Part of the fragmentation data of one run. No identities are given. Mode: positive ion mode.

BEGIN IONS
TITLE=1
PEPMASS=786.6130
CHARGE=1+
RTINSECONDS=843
184.0734 100
86.0970 20
786.6193 17
699.5532 17
125.0000 12
712.5834 3
END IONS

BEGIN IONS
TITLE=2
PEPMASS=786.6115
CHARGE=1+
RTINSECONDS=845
184.0735 100
86.0970 20
786.6200 17
699.5531 16
125.0001 11
712.5812 3
END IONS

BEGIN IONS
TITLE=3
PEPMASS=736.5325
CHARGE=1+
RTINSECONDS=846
736.5290 100
236.1491 96
474.3792 23
144.1018 13
456.3697 12
480.3675 6
498.3819 6
162.1124 5
236.1730 5
81.0704 5
74.0971 4
95.0860 4
572.1475 3
501.7692 3
515.0033 3
482.3029 3
281.9372 3
87.0447 3
END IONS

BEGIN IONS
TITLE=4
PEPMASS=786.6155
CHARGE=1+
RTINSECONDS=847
184.0735 100
86.0970 20
786.6208 19
699.5541 17
125.0001 11
712.5861 3
113.0600 2
END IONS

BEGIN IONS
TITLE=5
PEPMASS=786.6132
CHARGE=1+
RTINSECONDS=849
184.0734 100
699.5528 20
786.6203 19
86.0970 18
125.0000 11
712.5873 3
113.0602 3
END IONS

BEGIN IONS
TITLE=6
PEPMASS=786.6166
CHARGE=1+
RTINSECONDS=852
184.0734 100
699.5530 25
786.6201 24
86.0970 19
125.0001 11
712.5834 4
113.0598 4
417.2983 2
END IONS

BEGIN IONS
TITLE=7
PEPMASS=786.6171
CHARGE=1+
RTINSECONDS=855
184.0735 100
786.6205 31
699.5530 26
86.0970 21
125.0000 12
712.5834 5
113.0599 4
85.0287 2
END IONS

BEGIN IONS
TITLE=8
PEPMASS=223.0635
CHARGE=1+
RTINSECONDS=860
223.0633 100
123.0808 32
209.0125 27
121.1017 25
107.0858 22
119.0861 22
165.1278 19
95.0859 17
109.1022 15
99.0810 14
205.1225 13
91.9187 13
113.0607 13
91.0582 13
173.1574 12
185.0914 11
END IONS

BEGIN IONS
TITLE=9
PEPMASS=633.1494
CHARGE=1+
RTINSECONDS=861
633.1513 100
591.2985 12
91.0580 12
123.0418 7
268.9773 7
626.1680 5
301.0605 5
119.0517 5
399.3471 5
END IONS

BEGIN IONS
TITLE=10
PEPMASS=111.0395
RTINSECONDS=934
88.0047 100
97.0099 36
100.0112 4
78.9995 3
87.0046 2
END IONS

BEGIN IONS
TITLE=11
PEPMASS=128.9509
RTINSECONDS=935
85.0074 100
123.9659 56
86.0069 42
105.9555 34
122.0195 32
111.9687 17
87.9452 13
118.9678 12
101.0715 12
94.0126 11
70.9425 8
97.0160 8
88.9530 5
77.0016 4
76.0021 4
83.0497 4
108.0233 3
95.0123 3
END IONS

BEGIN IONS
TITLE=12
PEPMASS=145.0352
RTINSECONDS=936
122.0194 100
121.9664 38
97.0081 14
145.0354 5
103.9559 2
78.9977 2
END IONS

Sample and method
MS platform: Q Exactive
Run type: blank
Study: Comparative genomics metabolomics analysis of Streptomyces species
